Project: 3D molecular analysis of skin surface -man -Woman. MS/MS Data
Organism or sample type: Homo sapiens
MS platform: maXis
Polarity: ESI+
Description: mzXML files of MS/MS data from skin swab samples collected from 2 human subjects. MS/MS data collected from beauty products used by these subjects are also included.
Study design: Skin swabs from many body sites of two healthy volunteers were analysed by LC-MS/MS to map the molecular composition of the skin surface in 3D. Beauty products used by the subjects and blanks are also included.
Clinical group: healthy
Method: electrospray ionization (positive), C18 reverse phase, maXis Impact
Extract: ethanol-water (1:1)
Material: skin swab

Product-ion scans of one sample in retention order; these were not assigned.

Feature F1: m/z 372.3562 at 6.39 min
225.1260 5058
270.9299 6623
272.0973 3613
281.2463 10000
283.2695 9156
285.2723 5902
298.8826 4697
307.9089 5180
310.6913 1686
324.3647 5299
327.0116 5783
329.8681 3373
333.1364 3855
333.2926 5783
357.0708 3373
361.2004 3373
368.6898 3855

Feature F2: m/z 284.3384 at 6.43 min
155.1101 8889
203.2119 8668
237.0600 8668
242.2573 5780
245.0001 10000
245.9854 8889
246.0884 9337
267.2251 7115
281.7643 3778
282.2488 7999

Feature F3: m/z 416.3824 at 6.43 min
133.9854 3770
184.8871 2704
281.9012 2868
297.2782 10000
298.2839 3606
312.9091 3279
325.3372 1885
333.1259 2459
384.2664 2377
394.9269 2541
410.4330 2951
413.2601 3032
414.1992 3032
414.2544 3687

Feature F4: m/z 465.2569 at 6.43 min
190.0176 1130
238.2596 1088
245.2307 711
248.8245 1589
251.9168 1004
258.9778 1298
265.0402 1255
316.2482 1967
333.8237 1674
336.0928 1004
365.1375 1046
382.9567 1506
385.2976 10000
385.4376 586
385.6681 795
386.2890 1882
387.2643 502
394.9586 1465
417.0108 1589
428.2327 1465
448.9788 1465
463.2120 1298
463.2872 2678

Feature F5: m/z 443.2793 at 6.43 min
132.9830 2686
135.0078 1946
195.1237 2886
209.0576 3489
230.9533 2416
257.2513 1812
281.2534 3289
285.0677 2820
301.2617 2551
323.9961 2686
363.3078 10000
364.3163 4766
365.3049 1879
365.3353 3557
365.9518 806
382.2988 2686
383.1631 2147
400.0452 2886
412.2372 1744
425.1660 739
441.2928 2416

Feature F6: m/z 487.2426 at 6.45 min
117.0956 3818
144.0164 2636
154.1005 2910
184.8249 3818
199.1220 4272
246.8852 3547
315.1945 2454
319.2173 3726
351.8781 3726
352.8644 3090
366.1460 3818
367.2816 3001
383.1748 3635
383.2771 4637
401.1964 3364
406.1754 4001
407.2806 4181
419.1715 3818
423.0880 4001
428.9578 3818
439.2198 4181
447.2094 4272
447.9589 3001
471.2605 3364
484.1132 3001
484.3891 2546
485.2161 4455
485.2981 10000

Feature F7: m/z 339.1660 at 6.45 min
86.8695 639
95.9674 1654
104.9509 1466
105.0671 1090
142.9378 1428
144.1239 1692
158.0210 1466
162.9013 1316
195.9892 1090
254.9360 1654
259.0963 639
295.1754 1766
296.1370 1466
301.1445 1730
319.8363 1165
335.1886 1616
339.1613 10000

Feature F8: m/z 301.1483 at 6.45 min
150.9742 8082
160.0488 9359
197.1918 7657
229.0460 5743
240.2327 8298
248.0059 8082
259.8753 4467
261.0412 8508
277.2527 6381
299.3167 10000

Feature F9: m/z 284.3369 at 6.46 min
83.0362 2399
100.9891 10000
107.0922 6001
176.8292 5402
202.1858 9799
209.1728 8198
243.2309 6001
245.0749 8198

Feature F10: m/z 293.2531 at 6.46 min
119.9707 4775
135.0032 3334
140.1028 3334
142.1312 4319
154.8995 3638
160.0891 1440
160.1338 10000
179.0724 3789
236.9007 2653
263.1482 2577
267.0104 3487
273.2251 3334
274.2059 2500
274.2290 3032
291.1244 2500

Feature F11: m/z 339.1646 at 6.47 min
135.0031 10000
142.9345 8821
144.9301 8231
151.0059 3136
152.1648 3136
207.0024 9410
243.0042 9211
293.9934 9801
323.0080 4311
326.9471 5685
337.1441 3920
337.2026 5881
337.2428 10000

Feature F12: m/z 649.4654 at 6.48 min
124.0791 6538
150.0146 4744
199.1163 7437
273.8664 5127
288.8804 5386
296.9078 4102
307.8812 4231
320.2812 4744
354.0090 4871
359.0330 4487
367.8690 5513
379.3548 3975
382.9214 8848
404.9519 3975
439.9455 4487
480.9784 5000
493.9090 4871
524.3462 6797
526.4080 7178
531.3004 10000
553.0881 4102
554.9478 5771
579.8239 9487
611.4349 4871
615.7927 4744
616.3312 9102
616.7265 4231
647.4373 5000

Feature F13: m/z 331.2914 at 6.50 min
125.1098 5938
136.1153 7969
189.0257 9688
226.8973 6094
239.2342 6250
240.2418 8125
240.2684 7344
288.2347 6406
289.1578 9062
292.9331 4844
311.3127 6406
313.2610 10000
314.2622 5000
314.3045 7031
314.3716 1406
315.0388 5938
327.0766 4219
329.0808 7812
329.1898 6875

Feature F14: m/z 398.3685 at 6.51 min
91.0567 5000
130.0344 2739
143.0126 5835
154.0905 4644
182.0110 3809
192.2184 5596
207.0138 4285
257.1522 4644
283.2727 2856
309.2830 3809
310.3093 1548
313.9906 5835
329.8466 5356
330.8087 2739
332.9695 2142
355.2645 6191
356.9319 4285
358.1473 4285
395.2748 5596
398.3712 10000

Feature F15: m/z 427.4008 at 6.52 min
175.1737 377
212.2086 313
220.9386 320
231.8826 320
238.2809 313
242.2695 377
247.0852 285
248.9406 392
253.0772 363
261.1439 334
273.9158 320
290.9711 292
309.2582 285
314.9046 292
323.9278 285
324.1349 313
324.3273 10000
325.3292 2427
326.3377 662
353.2119 285
360.9209 334
364.7039 349
371.1703 299
375.3074 406
379.8356 334
384.2115 320
425.3134 341
425.3627 327

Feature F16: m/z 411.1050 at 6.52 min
150.9912 1000
156.9844 5499
159.8197 8168
173.0782 8833
257.8931 5665
322.3966 1499
338.3657 9831
342.0327 4166
343.1045 6668
350.8856 5834
353.2830 7835
369.6920 2999
371.1798 10000
372.1795 6832
376.9979 5998
400.1007 6167
409.0470 6668
409.1557 8332

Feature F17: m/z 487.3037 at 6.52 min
128.9474 959
132.9049 1587
135.0031 1365
170.0908 959
221.8773 1033
239.1410 1698
266.1622 1181
272.9713 1365
274.9246 1403
275.9353 1698
280.9563 1328
301.1406 886
303.9653 1365
308.9926 1070
332.9986 1144
336.8263 996
350.9788 1365
385.2303 1439
404.0673 1587
407.3339 3320
408.3309 2620
412.0875 1328
424.1732 1181
460.9872 1512
484.3581 2177
485.2947 10000
485.3704 1181
485.7899 3062

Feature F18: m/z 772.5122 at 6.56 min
209.9734 4769
270.9725 7538
302.6792 4769
316.2195 6923
345.1902 7691
450.3793 5231
489.3153 4924
510.3052 6307
516.9940 4769
529.7278 6460
543.0617 4769
569.2576 6307
630.9868 4924
657.8414 6155
688.7661 6002
706.9876 6002
710.1979 5231
713.0700 6618
717.3331 6770
720.8766 4924
725.8491 5076
730.9677 6460
748.5862 8769
751.4475 6618
754.9321 10000
762.3264 4769
769.2434 5076
770.1177 5076

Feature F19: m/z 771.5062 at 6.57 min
199.0966 8753
215.0793 6251
228.1281 7681
232.0887 8753
246.9445 5536
270.9858 5892
271.1496 7498
278.9584 6607
291.9803 6251
296.8153 7681
331.1731 8569
362.9200 5536
418.4703 5536
474.7575 7858
516.2345 7858
524.0365 6786
551.2925 6431
555.4872 6071
562.3846 5892
569.8470 6251
589.4139 6431
620.2802 6431
647.1666 9641
647.8604 7322
685.3741 9464
686.3817 5892
742.9293 6071
765.4457 10000

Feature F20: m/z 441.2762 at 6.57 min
190.9596 5000
215.0825 5000
238.9542 5000
241.1156 6190
261.9647 5118
277.8129 2977
287.2659 3810
311.1197 4525
311.3023 3810
340.3215 10000
352.1917 3570
378.9093 2025
381.8397 4285
422.2164 4403
438.2400 3570
439.1529 2857
439.2633 7977

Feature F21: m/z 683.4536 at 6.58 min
171.0629 7453
177.1124 8182
184.0788 7818
226.9573 6000
228.8922 5818
233.0660 7453
243.1224 7094
278.8621 7635
278.9418 6729
283.2694 7094
286.9557 6000
304.8507 6000
311.2636 7453
333.2784 6729
347.6760 10000
432.8781 6365
440.1377 6365
458.1971 8729
460.8420 6365
499.3641 6547
536.8977 6912
557.2991 5818
573.9733 7453
597.3008 5818
597.3314 8547
619.3240 6912
620.2951 6000
651.4821 8729

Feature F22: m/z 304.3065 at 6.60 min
113.0652 10000
155.8819 7916
174.1534 7705
175.0343 8331
211.2040 7916
216.1756 5000
259.2373 7084
302.1432 8120

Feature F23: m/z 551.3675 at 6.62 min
111.0429 5523
133.0816 5821
156.0707 4329
226.9513 5074
247.0164 6271
252.2453 7760
295.2505 4477
325.2258 4926
330.2335 10000
363.2536 5969
370.9482 4031
375.1263 2537
385.2069 4031
417.2090 2985
464.9781 6123
465.2420 6566
466.2450 4775
467.2338 3434
473.3362 2089
495.1703 4179
503.2451 6123
505.6722 2238
512.2585 6418
523.7131 4329
523.8998 5225
526.9836 5821
548.3992 3880
549.4810 3434

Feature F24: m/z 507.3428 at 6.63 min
135.0032 9661
230.1373 5934
243.1253 5254
304.8994 7630
304.9376 1526
309.2236 5423
376.2410 6103
391.9938 6103
411.4131 5934
421.2111 5085
430.1331 10000
435.7979 1865
435.9683 2373
437.2407 3052
437.7069 5423
447.2934 6608
461.2223 4746
470.8327 6777
504.3618 6439

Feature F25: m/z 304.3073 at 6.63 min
129.0514 3393
144.9948 5360
152.9908 5893
173.0808 8218
188.0257 10000
197.1023 1966
212.2434 5000
220.1141 6787
259.2115 8040
269.8175 4467
271.1169 6076
271.2938 7325
271.8317 3216
292.1537 5538
302.1257 5000
302.2157 6787

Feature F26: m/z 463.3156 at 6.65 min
204.9545 7116
215.0884 6154
237.1120 9041
255.7659 2500
264.9169 1731
282.1117 8465
282.1852 10000
297.1308 7884
299.2029 6925
309.0101 5195
325.9943 2307
330.9862 4809
331.8049 2500
342.9940 7307
347.9543 5963
354.0053 7307
359.9348 6539
374.9528 7693
379.8667 7693
381.9991 7884
397.2200 6154
461.3163 5963

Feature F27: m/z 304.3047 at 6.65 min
129.9890 8886
147.9258 4259
147.9960 1482
172.9630 9446
175.1474 9446
227.1312 3702
261.8745 6295
277.2128 10000
301.9597 6850

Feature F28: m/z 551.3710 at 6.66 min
168.9456 4260
183.1027 5182
204.9574 7589
229.9351 9810
289.9299 7775
361.2007 7403
368.2509 8147
371.8878 3517
382.2052 5000
387.2603 7035
413.1952 5923
441.8846 6481
448.7762 5923
463.0961 7403
465.2399 5182
502.9951 6663
503.7809 4814
505.0726 5923
519.2684 10000
546.0621 7403
547.1509 3888
547.6631 3331
549.1124 3702
549.1451 6849

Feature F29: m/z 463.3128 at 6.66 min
146.9351 6269
188.0011 4746
209.9246 6441
305.1218 6269
324.2574 4914
347.9840 7289
362.7872 6102
371.1590 4574
374.9798 7457
379.0991 4746
384.2350 5594
391.2927 4574
393.2122 5254
395.1839 4406
407.1816 6441
425.2273 5594
428.2201 10000
430.9672 6102
431.7071 6441
447.7859 5929

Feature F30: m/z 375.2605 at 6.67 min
96.0083 10000
124.8940 9063
135.0008 7189
140.8197 2500
156.1030 7967
196.8873 6093
232.1160 3435
291.0221 3123
335.1993 4219

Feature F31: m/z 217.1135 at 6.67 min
123.0925 8784
131.0029 8293
154.0560 7319
173.0703 3416
182.1641 10000
190.9678 8542

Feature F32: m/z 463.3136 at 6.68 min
135.0100 6065
173.0074 6555
196.2203 5408
201.0754 6719
223.8974 5735
234.8495 5408
237.0903 5898
270.9823 6065
301.0437 8359
303.1398 6229
305.8137 9176
305.8416 6229
354.0237 4918
371.0935 6719
372.2022 9339
375.0604 7706
383.2483 5408
398.2515 6065
406.1539 5245
414.9280 5082
422.2160 5082
424.2631 6229
424.7675 6555
431.7067 5245
453.1032 6065
460.2821 8523
461.1193 10000
461.2090 5735

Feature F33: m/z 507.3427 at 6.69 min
132.9874 4799
162.9036 4799
171.0575 5598
185.1088 7201
236.9525 6799
331.9895 7397
338.0141 3600
371.1740 6598
372.8668 7598
374.0744 8598
382.2633 5000
409.0387 8598
411.7196 8000
414.9280 4000
416.9777 4400
428.9984 8201
433.2297 10000
449.7882 5799
450.2188 8799
461.1663 7598
468.8178 3199
469.1798 8598
501.2510 2000
502.0266 4400
504.4239 7799
505.4167 6000

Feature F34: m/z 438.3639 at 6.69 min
110.9819 6723
189.9926 4263
232.1219 7378
236.2698 1968
246.3098 6230
339.3363 6396
373.0705 10000
381.6915 3444
391.9028 5576
399.3087 4101
399.7383 7378
427.7093 10000
428.1045 3935
436.1881 4921
436.2838 6230

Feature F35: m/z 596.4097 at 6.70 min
191.0034 3379
191.1410 4325
193.2184 8109
202.9961 6218
239.0401 2569
240.2478 6488
268.1690 3514
279.1909 946
293.1709 4190
294.1784 4325
324.8595 5948
350.8891 3784
375.3996 3379
379.0522 4325
390.9579 3649
394.7564 2432
408.0974 7977
413.2070 5678
420.1249 10000
449.1300 3244
507.1765 3649
527.2938 4595
547.9188 4325
553.3499 4190
559.6595 6081
587.8586 4325
594.3178 3649

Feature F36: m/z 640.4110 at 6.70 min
133.0884 9311
177.1122 7071
195.0957 7416
260.8736 8105
303.1468 10000
306.9493 5172
311.2563 5689
321.8963 5689
332.1890 5000
346.2633 7244
364.8253 5689
381.2407 6210
382.9718 5000
393.2079 5517
395.9039 4828
401.8937 5172
435.3324 6210
485.2823 9311
510.9167 6038
511.9203 5000
576.1251 6554
589.0993 8794
594.8856 6382
605.8521 7760
619.8683 7588
636.9295 9828
637.9997 7588
640.4072 8794

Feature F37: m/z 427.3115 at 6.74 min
157.8634 3423
162.0313 2612
205.8560 3064
306.0926 2974
311.2946 10000
324.3219 3784
329.6842 3604
337.2248 3242
381.2062 3064
382.2444 1442
389.2682 4143
390.3723 2162
422.8221 1351
424.7804 5405
424.9814 4504
425.2748 2522
425.3015 9912
425.5231 1081

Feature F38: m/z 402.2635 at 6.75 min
145.0452 9793
193.9247 6529
274.0247 2856
316.9246 10000
317.2045 5100
333.9546 6325
343.1896 7345
364.1002 5304
383.2957 9592
399.3172 5712
400.3080 6325

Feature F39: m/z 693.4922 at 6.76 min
184.0736 5858
226.9455 5858
269.0207 5000
270.9794 5000
293.3082 5573
296.9081 5288
358.8938 5431
507.2311 5715
557.8681 5288
559.1191 5288
582.8569 7146
597.2430 6146
600.2698 7431
638.6544 10000
645.1082 9858
651.2438 10000
663.5408 5858
663.6895 7288
664.0997 8719
669.7479 6715
671.3867 5000
676.2530 7715
677.0969 6861
681.9578 9431
682.5295 9288
685.8038 9004
686.2155 7146
691.2974 8434

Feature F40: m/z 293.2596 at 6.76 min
117.9738 2908
117.9911 612
158.1111 3674
160.1344 10000
160.1697 765
161.1402 5508
162.1301 1224
177.1682 1786
216.9957 1479
217.1570 2194
226.8765 2856
239.1729 2296
252.2486 1735
258.8690 2092
273.2051 1887

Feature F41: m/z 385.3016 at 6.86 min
112.0580 5162
157.9334 5646
159.8046 3064
185.9819 5485
224.9083 5485
268.1269 6451
273.0700 7421
315.0071 10000
327.0479 2742
327.9411 7421
338.2084 4515
341.7383 5485
348.3145 3549
355.1745 3872
364.8142 3226
368.4456 5485
383.1786 5970
383.3358 6451

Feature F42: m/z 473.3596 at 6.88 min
140.9710 7898
184.8898 4385
270.9814 8596
313.1837 7367
314.1565 6316
350.1816 10000
358.8785 7549
368.9387 7193
378.1660 2282
380.8449 7193
395.1721 5615
411.3527 8247
470.2845 8073
471.2172 4913
471.2820 8073
471.3252 5793

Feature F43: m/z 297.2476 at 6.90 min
114.8752 8678
117.0913 8300
118.9722 4904
133.0999 8487
135.0239 6413
140.0792 7170
150.9692 8300
158.9679 6226
160.1419 10000
191.9426 7921
223.1657 8487
232.9323 5848
239.2373 7921
255.2600 6978
257.2415 6791
257.9282 8300
258.2607 5283
269.0400 5091
284.9499 8678
294.6967 6034
295.1847 4904

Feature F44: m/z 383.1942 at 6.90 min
143.8826 9095
144.8654 8366
144.8846 4183
149.1287 6912
165.0724 2547
197.8742 4910
201.8947 7636
240.2449 10000
295.8355 4910
317.8958 5820
343.2078 7636
360.3540 5820
381.1477 5636
381.2984 6366
381.3342 6912

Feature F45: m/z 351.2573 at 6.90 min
101.0410 7143
130.8891 5713
258.1296 5713
289.1544 6074
290.2248 5000
310.2112 5357
313.2822 6250
331.9245 5180
341.0837 893
349.1696 6074
349.2101 10000

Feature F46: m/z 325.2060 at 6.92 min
128.9293 1956
132.9989 2707
150.1414 1730
169.8184 1880
170.9561 2783
192.9447 3836
239.2742 3310
252.1156 3160
255.1996 2633
257.9793 2256
263.1932 3684
267.1895 3385
267.2639 3084
269.1314 2181
269.2163 2106
280.9596 2181
282.0715 2256
283.1421 2406
283.9295 2256
285.2773 10000
304.2672 1805
307.1797 3535
310.3619 2859
318.8723 2031
323.1767 2859
323.2761 3760

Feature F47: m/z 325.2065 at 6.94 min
79.8859 1486
145.0547 4553
153.0327 3961
162.0946 4355
169.1940 3466
187.9821 3366
208.9598 2871
233.1238 4653
263.2321 4653
264.2017 3266
267.1990 2971
267.2673 3266
268.2671 3466
269.1345 5247
270.1381 3366
278.0950 3466
283.1054 3961
285.2781 10000
286.2814 3961
313.1696 1287
322.2718 3961
323.2228 4455
323.2679 6237

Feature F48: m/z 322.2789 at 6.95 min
209.0461 10000
223.2818 4356
233.9541 4678
263.2418 2420

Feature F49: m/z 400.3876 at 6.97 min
166.0765 2328
194.0606 3706
268.1695 1207
281.2369 2328
310.2852 3017
311.1516 2758
311.2948 10000
312.2896 5258
312.8882 3535
313.2932 2758
314.3014 1982
327.2498 1724
327.6964 1207
339.2635 6636
357.1392 2328
371.8076 2672
386.7596 3793
398.2523 3535

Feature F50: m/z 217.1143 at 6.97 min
80.9675 10000
118.0235 4658
153.9994 9137
158.9656 4312
174.0905 4483
174.9975 7932
190.0177 4139
192.1331 5692

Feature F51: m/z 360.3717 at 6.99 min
120.0384 4147
121.1026 5000
161.1359 5000
175.1529 5243
177.0279 4267
189.1710 5730
191.1854 6342
213.0969 3291
223.1273 5000
226.9509 6583
266.8058 6342
267.2676 9754
268.2936 10000
277.0906 3901
285.2754 5610
286.2552 4267
295.3295 6216
297.2513 5243
298.9280 3538
301.2116 4511
305.0909 4147
309.2134 5366
337.9161 3414
340.3716 5486
341.3599 3414
344.0235 4147
358.1215 4390
358.2081 5730
